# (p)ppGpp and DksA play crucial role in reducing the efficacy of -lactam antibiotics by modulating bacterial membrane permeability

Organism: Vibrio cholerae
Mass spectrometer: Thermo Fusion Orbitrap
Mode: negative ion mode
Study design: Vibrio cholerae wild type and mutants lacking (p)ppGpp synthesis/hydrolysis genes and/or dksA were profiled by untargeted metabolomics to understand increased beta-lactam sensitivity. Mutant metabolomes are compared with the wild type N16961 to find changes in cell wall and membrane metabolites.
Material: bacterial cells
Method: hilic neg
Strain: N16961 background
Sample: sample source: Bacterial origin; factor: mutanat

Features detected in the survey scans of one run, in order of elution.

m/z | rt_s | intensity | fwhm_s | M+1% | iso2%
133.423 | 356 | 9.1e3 | 12 | - | -
590.080 | 356 | 8.8e3 | 9 | - | -
135.031 | 356 | 8.7e3 | 48 | - | -
366.924 | 356 | 8.7e3 | 7 | - | -
373.173 | 356 | 8.0e3 | 18 | - | -
270.945 | 356 | 7.8e3 | 7 | - | -
326.906 | 356 | 6.1e3 | 7 | - | -
337.044 | 356 | 6.0e3 | 9 | - | -
344.877 | 356 | 6.0e3 | 7 | - | -
416.813 | 356 | 5.7e3 | 7 | - | -
216.099 | 356 | 5.3e3 | 11 | - | -
289.018 | 358 | 4.3e4 | 5 | - | -
132.995 | 358 | 4.0e4 | 12 | - | -
352.997 | 358 | 3.4e4 | 12 | - | -
133.032 | 358 | 3.1e4 | 9 | - | -
425.569 | 358 | 2.2e4 | 9 | 40 | -
234.062 | 358 | 2.1e4 | 11 | - | -
186.017 | 358 | 2.1e4 | 9 | - | -
133.030 | 358 | 1.4e4 | 14 | - | -
132.998 | 358 | 1.2e4 | 14 | - | -
356.993 | 358 | 1.2e4 | 11 | - | -
190.973 | 358 | 1.0e4 | 7 | - | -
132.924 | 358 | 9.6e3 | 9 | - | -
233.966 | 358 | 5.4e3 | 9 | - | -
387.189 | 358 | 5.1e3 | 14 | - | -
114.988 | 358 | 5.0e3 | 11 | - | -
257.934 | 359 | 4.7e4 | 5 | - | -
72.993 | 359 | 3.5e4 | 14 | - | -
716.052 | 359 | 3.3e4 | 5 | - | -
399.046 | 359 | 2.8e4 | 7 | - | -
766.109 | 359 | 2.3e4 | 7 | - | -
259.932 | 359 | 2.3e4 | 5 | - | -
354.994 | 359 | 1.6e4 | 12 | - | -
332.147 | 359 | 7.4e3 | 16 | - | -
829.040 | 361 | 5.5e4 | 5 | - | -
743.074 | 361 | 5.1e4 | 5 | - | -
308.992 | 361 | 5.0e4 | 7 | - | -
717.295 | 361 | 4.4e4 | 7 | - | -
358.144 | 361 | 3.4e4 | 7 | - | -
337.536 | 361 | 3.3e4 | 7 | - | -
133.000 | 361 | 2.6e4 | 14 | - | -
248.078 | 361 | 2.0e4 | 7 | - | -
132.607 | 361 | 1.9e4 | 9 | - | -
378.098 | 361 | 1.9e4 | 9 | - | -
243.062 | 361 | 1.6e4 | 16 | - | -
191.067 | 361 | 1.3e4 | 9 | - | -
351.998 | 361 | 1.1e4 | 7 | - | -
336.060 | 361 | 7.0e3 | 11 | - | -
274.068 | 361 | 5.8e3 | 12 | - | -
516.064 | 363 | 6.1e4 | 7 | - | -
146.062 | 363 | 4.4e4 | 11 | - | -
373.100 | 363 | 4.4e4 | 7 | - | -
183.971 | 363 | 3.6e4 | 9 | - | -
321.050 | 363 | 3.4e4 | 11 | - | -
246.062 | 363 | 2.9e4 | 5 | - | -
288.120 | 363 | 2.7e4 | 9 | - | -
245.971 | 363 | 2.6e4 | 9 | - | -
455.098 | 363 | 2.4e4 | 11 | - | -
646.258 | 363 | 2.3e4 | 7 | - | -
133.028 | 363 | 2.2e4 | 16 | - | -
228.049 | 363 | 2.2e4 | 11 | - | -
230.007 | 363 | 1.7e4 | 7 | - | -
181.986 | 363 | 1.7e4 | 9 | - | -
274.057 | 363 | 1.6e4 | 7 | - | -
318.131 | 363 | 1.5e4 | 7 | - | -
278.088 | 363 | 1.5e4 | 7 | - | -
302.136 | 363 | 1.5e4 | 7 | - | -
175.025 | 363 | 1.2e4 | 9 | - | -
200.056 | 363 | 1.2e4 | 7 | - | -
218.067 | 363 | 1.1e4 | 19 | - | -
189.040 | 363 | 7.4e3 | 7 | - | -
257.007 | 365 | 5.6e4 | 12 | - | -
226.996 | 365 | 5.5e4 | 9 | - | -
168.028 | 365 | 4.9e4 | 9 | - | -
293.099 | 365 | 4.8e4 | 9 | - | -
134.865 | 365 | 4.3e4 | 11 | - | -
123.902 | 365 | 3.4e4 | 11 | - | -
294.083 | 365 | 3.1e4 | 7 | - | -
134.866 | 365 | 2.9e4 | 11 | - | -
406.543 | 365 | 2.8e4 | 7 | - | -
156.067 | 365 | 2.4e4 | 12 | - | -
244.014 | 365 | 2.1e4 | 9 | - | -
231.099 | 365 | 2.1e4 | 7 | - | -
136.863 | 365 | 1.5e4 | 12 | - | -
125.900 | 365 | 1.4e4 | 11 | - | -
261.987 | 365 | 1.4e4 | 9 | - | -
192.991 | 365 | 1.4e4 | 12 | - | -
374.157 | 365 | 1.2e4 | 7 | - | -
186.041 | 365 | 1.1e4 | 12 | - | -
125.899 | 365 | 1.1e4 | 19 | - | -
139.040 | 365 | 9.8e3 | 11 | - | -
136.862 | 365 | 9.6e3 | 34 | - | -
179.020 | 365 | 9.3e3 | 23 | - | -
304.061 | 365 | 6.4e3 | 12 | - | -
330.061 | 366 | 5.4e4 | 12 | - | -
354.000 | 366 | 4.6e4 | 11 | - | -
344.040 | 366 | 4.3e4 | 7 | - | -
356.016 | 366 | 4.3e4 | 9 | - | -
376.065 | 366 | 3.2e4 | 9 | - | -
88.988 | 366 | 2.7e4 | 28 | - | -
260.089 | 366 | 2.7e4 | 9 | - | -
665.145 | 366 | 2.5e4 | 7 | - | -
531.065 | 366 | 2.4e4 | 9 | - | -
493.109 | 366 | 2.4e4 | 7 | - | -
526.118 | 366 | 2.3e4 | 7 | - | -
417.092 | 366 | 2.3e4 | 7 | - | -
404.105 | 366 | 1.7e4 | 11 | - | -
98.956 | 366 | 1.6e4 | 7 | - | -
145.014 | 366 | 1.3e4 | 16 | - | -
272.054 | 366 | 1.2e4 | 7 | - | -
474.147 | 366 | 1.1e4 | 7 | - | -
210.992 | 366 | 8.9e3 | 7 | - | -
125.024 | 366 | 8.3e3 | 14 | - | -
306.930 | 366 | 7.4e3 | 7 | - | -
230.067 | 366 | 7.3e3 | 11 | - | -
726.213 | 368 | 5.1e4 | 9 | - | -
343.050 | 368 | 4.3e4 | 9 | - | -
160.061 | 368 | 3.9e4 | 9 | - | -
205.035 | 368 | 3.9e4 | 14 | - | -
266.958 | 368 | 3.5e4 | 7 | - | -
806.343 | 368 | 3.4e4 | 9 | 41 | -
268.974 | 368 | 3.2e4 | 7 | - | -
326.980 | 368 | 2.9e4 | 9 | - | -
688.172 | 368 | 2.8e4 | 7 | - | -
620.054 | 368 | 2.6e4 | 7 | - | -
499.107 | 368 | 2.6e4 | 9 | - | -
196.976 | 368 | 2.4e4 | 7 | - | -
274.105 | 368 | 2.4e4 | 11 | - | -
420.996 | 368 | 2.1e4 | 7 | - | -
444.023 | 368 | 2.0e4 | 7 | - | -
383.015 | 368 | 1.9e4 | 11 | - | -
431.105 | 368 | 1.7e4 | 9 | - | -
414.021 | 368 | 1.6e4 | 9 | - | -
495.042 | 370 | 5.3e4 | 9 | - | -
166.975 | 370 | 4.5e4 | 16 | - | -
405.092 | 370 | 4.3e4 | 7 | - | -
518.070 | 370 | 4.2e4 | 9 | - | -
363.611 | 370 | 4.0e4 | 7 | - | -
268.916 | 370 | 3.7e4 | 16 | - | -
728.229 | 370 | 3.4e4 | 7 | - | -
347.053 | 370 | 2.1e4 | 14 | - | -
497.092 | 370 | 2.1e4 | 7 | - | -
377.051 | 370 | 1.9e4 | 7 | - | -
271.034 | 370 | 1.7e4 | 9 | - | -
398.053 | 370 | 1.5e4 | 9 | - | -
336.973 | 370 | 1.5e4 | 12 | - | -
215.067 | 370 | 1.4e4 | 9 | - | -
588.075 | 370 | 1.3e4 | 14 | - | -
258.986 | 370 | 1.2e4 | 9 | - | -
248.957 | 370 | 1.2e4 | 9 | - | -
287.018 | 370 | 1.1e4 | 16 | - | -
457.050 | 370 | 1.0e4 | 7 | - | -
169.877 | 370 | 9.6e3 | 27 | - | -
385.031 | 370 | 9.1e3 | 9 | - | -
185.057 | 370 | 9.1e3 | 9 | - | -
481.097 | 370 | 8.4e3 | 9 | - | -
480.077 | 370 | 7.7e3 | 11 | - | -
363.034 | 372 | 4.4e4 | 11 | - | -
304.115 | 372 | 4.2e4 | 9 | - | -
553.048 | 372 | 3.6e4 | 9 | - | -
442.053 | 372 | 3.4e4 | 11 | 42 | -
470.047 | 372 | 3.2e4 | 7 | - | -
201.088 | 372 | 3.0e4 | 9 | - | -
687.107 | 372 | 2.9e4 | 9 | - | -
291.084 | 372 | 2.9e4 | 21 | - | -
576.075 | 372 | 2.8e4 | 9 | - | -
270.932 | 372 | 2.7e4 | 14 | - | -
360.985 | 372 | 2.0e4 | 7 | - | -
338.067 | 372 | 1.9e4 | 7 | - | -
244.939 | 372 | 1.5e4 | 7 | - | -
329.031 | 372 | 1.5e4 | 11 | - | -
261.002 | 372 | 1.5e4 | 7 | - | -
419.989 | 372 | 1.5e4 | 7 | - | -
530.069 | 372 | 1.4e4 | 7 | - | -
436.966 | 372 | 1.4e4 | 7 | - | -
313.045 | 372 | 1.3e4 | 9 | - | -
438.981 | 372 | 1.3e4 | 7 | - | -
765.101 | 372 | 9.7e3 | 9 | - | -
242.991 | 372 | 9.4e3 | 19 | - | -
396.994 | 372 | 9.2e3 | 14 | - | -
153.991 | 372 | 8.4e3 | 7 | - | -
96.009 | 372 | 7.4e3 | 55 | - | -
211.001 | 373 | 4.7e4 | 11 | - | -
482.102 | 373 | 4.0e4 | 7 | - | -
603.661 | 373 | 3.6e4 | 7 | - | -
306.050 | 373 | 2.5e4 | 11 | - | -
638.031 | 373 | 2.3e4 | 7 | - | -
302.945 | 373 | 1.9e4 | 7 | - | -
472.063 | 373 | 1.8e4 | 7 | - | -
334.126 | 373 | 1.6e4 | 7 | - | -
330.605 | 373 | 1.5e4 | 7 | - | -
504.207 | 373 | 1.5e4 | 7 | - | -
319.014 | 373 | 1.4e4 | 7 | - | -
246.017 | 373 | 1.1e4 | 42 | - | -
173.082 | 373 | 6.1e3 | 53 | - | -
192.023 | 375 | 5.5e4 | 23 | 23 | -
604.070 | 375 | 4.9e4 | 7 | - | -
358.055 | 375 | 4.5e4 | 9 | - | -
310.994 | 375 | 2.8e4 | 11 | - | -
306.939 | 375 | 2.0e4 | 9 | - | -
332.955 | 375 | 1.6e4 | 20 | - | -
404.916 | 375 | 1.3e4 | 9 | - | -
479.011 | 375 | 1.2e4 | 11 | - | -
203.067 | 375 | 8.7e3 | 14 | - | -
135.895 | 375 | 7.7e3 | 7 | - | -
583.059 | 375 | 7.2e3 | 7 | - | -
151.040 | 375 | 5.0e3 | 53 | - | -
431.036 | 377 | 5.7e4 | 11 | - | -
444.033 | 377 | 5.7e4 | 12 | - | -
489.042 | 377 | 5.2e4 | 11 | - | -
421.006 | 377 | 5.1e4 | 11 | - | -
364.945 | 377 | 4.7e4 | 9 | - | -
308.978 | 377 | 4.6e4 | 12 | - | -
368.999 | 377 | 4.0e4 | 11 | - | -
310.958 | 377 | 3.8e4 | 9 | - | -
398.026 | 377 | 3.5e4 | 11 | - | -
426.022 | 377 | 3.3e4 | 20 | - | -
294.963 | 377 | 3.2e4 | 7 | - | -
288.997 | 377 | 1.8e4 | 12 | - | -
462.922 | 377 | 1.8e4 | 5 | - | -
243.039 | 377 | 1.8e4 | 7 | - | -
127.051 | 377 | 1.7e4 | 9 | - | -
136.964 | 377 | 1.7e4 | 21 | - | -
393.044 | 377 | 1.7e4 | 9 | - | -
328.937 | 377 | 1.4e4 | 14 | - | -
402.901 | 377 | 1.1e4 | 9 | - | -
457.978 | 377 | 1.1e4 | 7 | - | -
238.906 | 377 | 8.6e3 | 7 | - | -
273.002 | 377 | 8.2e3 | 11 | - | -
500.878 | 377 | 7.9e3 | 14 | - | -
560.079 | 377 | 6.6e3 | 7 | - | -
606.086 | 377 | 5.5e3 | 7 | - | -
415.005 | 379 | 5.9e4 | 9 | - | -
161.045 | 379 | 5.5e4 | 11 | - | -
184.986 | 379 | 5.3e4 | 16 | - | -
387.010 | 379 | 4.4e4 | 9 | - | -
460.028 | 379 | 3.4e4 | 9 | - | -
96.960 | 379 | 3.2e4 | 9 | - | -
402.995 | 379 | 2.9e4 | 16 | - | -
113.035 | 379 | 2.5e4 | 9 | - | -
296.978 | 379 | 2.5e4 | 12 | - | -
445.016 | 379 | 2.2e4 | 11 | - | -
366.960 | 379 | 2.2e4 | 7 | - | -
662.766 | 379 | 2.1e4 | 12 | - | -
424.966 | 379 | 2.0e4 | 9 | - | -
354.984 | 379 | 1.9e4 | 11 | - | -
114.019 | 379 | 1.8e4 | 14 | - | -
726.842 | 379 | 1.8e4 | 12 | - | -
254.900 | 379 | 1.8e4 | 12 | - | -
229.023 | 379 | 1.6e4 | 5 | - | -
601.139 | 379 | 1.3e4 | 9 | - | -
230.991 | 379 | 1.3e4 | 9 | - | -
334.934 | 379 | 1.3e4 | 7 | - | -
187.109 | 379 | 1.2e4 | 12 | - | -
400.007 | 379 | 1.2e4 | 11 | - | -
282.963 | 379 | 1.2e4 | 7 | - | -
221.067 | 379 | 1.2e4 | 12 | - | -
497.984 | 379 | 8.9e3 | 9 | - | -
363.048 | 379 | 7.1e3 | 7 | - | -
143.035 | 379 | 6.7e3 | 43 | - | -
214.996 | 379 | 6.4e3 | 11 | - | -
319.044 | 379 | 6.4e3 | 7 | - | -
199.001 | 380 | 4.9e4 | 14 | - | -
590.909 | 380 | 4.5e4 | 12 | - | -
214.892 | 380 | 4.0e4 | 20 | - | -
390.901 | 380 | 3.2e4 | 9 | - | -
174.947 | 380 | 3.0e4 | 20 | - | -
526.833 | 380 | 3.0e4 | 11 | - | -
537.063 | 380 | 2.3e4 | 7 | - | -
688.886 | 380 | 1.8e4 | 9 | - | -
179.056 | 380 | 1.8e4 | 9 | - | -
572.056 | 380 | 1.5e4 | 7 | - | -
158.925 | 380 | 1.4e4 | 9 | - | -
358.948 | 380 | 1.4e4 | 12 | - | -
476.958 | 380 | 1.2e4 | 12 | - | -
198.017 | 380 | 1.1e4 | 12 | - | -
266.070 | 380 | 1.0e4 | 7 | - | -
557.008 | 380 | 9.8e3 | 11 | - | -
824.819 | 380 | 9.5e3 | 11 | - | -
549.063 | 380 | 8.7e3 | 7 | - | -
385.066 | 380 | 8.4e3 | 7 | - | -
430.855 | 380 | 7.4e3 | 48 | - | -
574.935 | 380 | 7.1e3 | 9 | - | -
507.979 | 382 | 4.8e4 | 7 | - | -
410.003 | 382 | 2.8e4 | 7 | - | -
216.928 | 382 | 2.7e4 | 21 | - | -
643.913 | 382 | 2.6e4 | 9 | - | -
741.890 | 382 | 2.0e4 | 7 | - | -
334.008 | 382 | 1.9e4 | 9 | - | -
605.957 | 382 | 1.9e4 | 7 | - | -
681.869 | 382 | 1.8e4 | 9 | - | -
610.011 | 382 | 1.8e4 | 7 | - | -
670.033 | 382 | 1.7e4 | 7 | - | -
779.846 | 382 | 1.7e4 | 9 | - | -
296.052 | 382 | 1.5e4 | 7 | - | -
512.035 | 382 | 1.5e4 | 7 | - | -
378.981 | 382 | 1.5e4 | 14 | - | -
198.918 | 382 | 1.5e4 | 21 | - | -
197.895 | 382 | 1.4e4 | 7 | - | -
431.985 | 382 | 1.4e4 | 7 | - | -
215.046 | 382 | 1.3e4 | 9 | - | -
707.989 | 382 | 1.3e4 | 7 | - | -
152.996 | 382 | 1.2e4 | 7 | - | -
805.965 | 382 | 1.1e4 | 7 | - | -
709.122 | 382 | 1.0e4 | 7 | - | -
342.984 | 382 | 1.0e4 | 11 | - | -
877.823 | 382 | 7.7e3 | 7 | - | -
843.921 | 382 | 7.7e3 | 7 | - | -
164.957 | 382 | 7.3e3 | 21 | - | -
396.954 | 382 | 5.0e3 | 11 | - | -
174.088 | 384 | 5.2e4 | 9 | - | -
545.936 | 384 | 4.0e4 | 9 | - | -
131.082 | 384 | 3.1e4 | 9 | - | -
485.914 | 384 | 2.7e4 | 7 | - | -
180.931 | 384 | 2.3e4 | 27 | - | -
628.866 | 384 | 2.2e4 | 12 | - | -
583.891 | 384 | 2.1e4 | 9 | - | -
287.981 | 384 | 1.5e4 | 9 | - | -
272.065 | 384 | 1.2e4 | 7 | - | -
798.699 | 384 | 7.8e3 | 11 | - | -
862.775 | 384 | 7.1e3 | 11 | - | -
341.026 | 384 | 6.6e3 | 14 | - | -
380.016 | 384 | 5.1e3 | 21 | - | -
178.973 | 386 | 5.0e4 | 34 | - | -
564.789 | 386 | 3.6e4 | 16 | - | -
558.182 | 386 | 2.5e4 | 7 | - | -
530.888 | 386 | 2.1e4 | 16 | - | -
548.815 | 386 | 1.5e4 | 14 | - | -
498.161 | 386 | 1.5e4 | 7 | - | -
312.869 | 386 | 1.3e4 | 20 | - | -
469.941 | 386 | 1.2e4 | 7 | - | -
684.748 | 386 | 1.1e4 | 18 | - | -
234.901 | 386 | 1.0e4 | 21 | - | -
349.054 | 386 | 1.0e4 | 9 | - | -
764.798 | 386 | 8.4e3 | 12 | - | -
373.210 | 386 | 7.8e3 | 11 | - | -
612.891 | 386 | 6.8e3 | 16 | - | -
432.911 | 386 | 5.8e3 | 14 | - | -
514.914 | 386 | 5.5e3 | 20 | - | -
466.812 | 388 | 4.7e4 | 21 | - | -
289.116 | 388 | 4.1e4 | 9 | - | -
602.745 | 388 | 3.3e4 | 11 | - | -
700.722 | 388 | 2.2e4 | 14 | - | -
450.838 | 388 | 2.1e4 | 18 | - | -
586.771 | 388 | 1.9e4 | 12 | - | -
738.678 | 388 | 1.4e4 | 9 | - | -
350.825 | 388 | 1.2e4 | 16 | - | -
722.705 | 388 | 1.2e4 | 11 | - | -
776.634 | 388 | 1.1e4 | 7 | - | -
666.821 | 388 | 1.0e4 | 18 | - | -
252.039 | 388 | 8.4e3 | 11 | - | -
246.950 | 388 | 8.4e3 | 18 | - | -
110.025 | 388 | 6.6e3 | 39 | - | -
468.888 | 388 | 5.8e3 | 16 | - | -
213.186 | 388 | 5.6e3 | 48 | - | -
604.744 | 388 | 5.4e3 | 7 | - | -
183.103 | 388 | 5.3e3 | 34 | - | -
165.019 | 389 | 4.7e4 | 57 | - | -
178.072 | 389 | 4.3e4 | 9 | - | -
314.906 | 389 | 4.1e4 | 35 | - | -
504.768 | 389 | 3.7e4 | 12 | - | -
352.862 | 389 | 3.4e4 | 18 | - | -
488.794 | 389 | 2.2e4 | 14 | - | -
640.701 | 389 | 2.0e4 | 12 | - | -
624.727 | 389 | 1.7e4 | 12 | - | -
427.124 | 389 | 1.5e4 | 7 | - | -
228.028 | 389 | 1.0e4 | 28 | - | -
506.766 | 389 | 7.8e3 | 14 | - | -
390.817 | 389 | 7.6e3 | 21 | - | -
112.040 | 389 | 6.0e3 | 30 | - | -
626.726 | 389 | 5.9e3 | 9 | - | -
608.753 | 389 | 5.4e3 | 7 | - | -
137.892 | 389 | 4.8e3 | 25 | - | -
110.899 | 391 | 5.6e4 | 32 | - | -
172.899 | 391 | 3.7e4 | 21 | - | -
136.892 | 391 | 3.6e4 | 16 | - | -
177.040 | 391 | 3.0e4 | 9 | - | -
220.971 | 391 | 2.6e4 | 16 | - | -
578.701 | 391 | 1.9e4 | 14 | - | -
155.010 | 391 | 1.4e4 | 9 | - | -
135.895 | 391 | 1.4e4 | 28 | - | -
244.835 | 391 | 1.3e4 | 12 | - | -
516.701 | 391 | 1.3e4 | 16 | - | -
406.791 | 391 | 1.2e4 | 18 | - | -
480.724 | 391 | 1.2e4 | 20 | - | -
760.660 | 391 | 1.0e4 | 12 | - | -
526.750 | 391 | 1.0e4 | 12 | - | -
156.925 | 391 | 8.6e3 | 25 | - | -
698.660 | 391 | 8.6e3 | 9 | - | -
222.968 | 391 | 7.4e3 | 18 | - | -
482.721 | 391 | 7.3e3 | 19 | - | -
500.727 | 391 | 7.1e3 | 28 | - | -
600.683 | 391 | 7.0e3 | 16 | - | -
654.631 | 391 | 6.8e3 | 14 | - | -
279.233 | 391 | 6.5e3 | 44 | - | -
564.725 | 391 | 6.5e3 | 16 | - | -
110.036 | 391 | 6.2e3 | 46 | - | -
616.657 | 391 | 6.1e3 | 9 | - | -
306.835 | 393 | 5.0e4 | 28 | - | -
442.768 | 393 | 2.9e4 | 21 | - | -
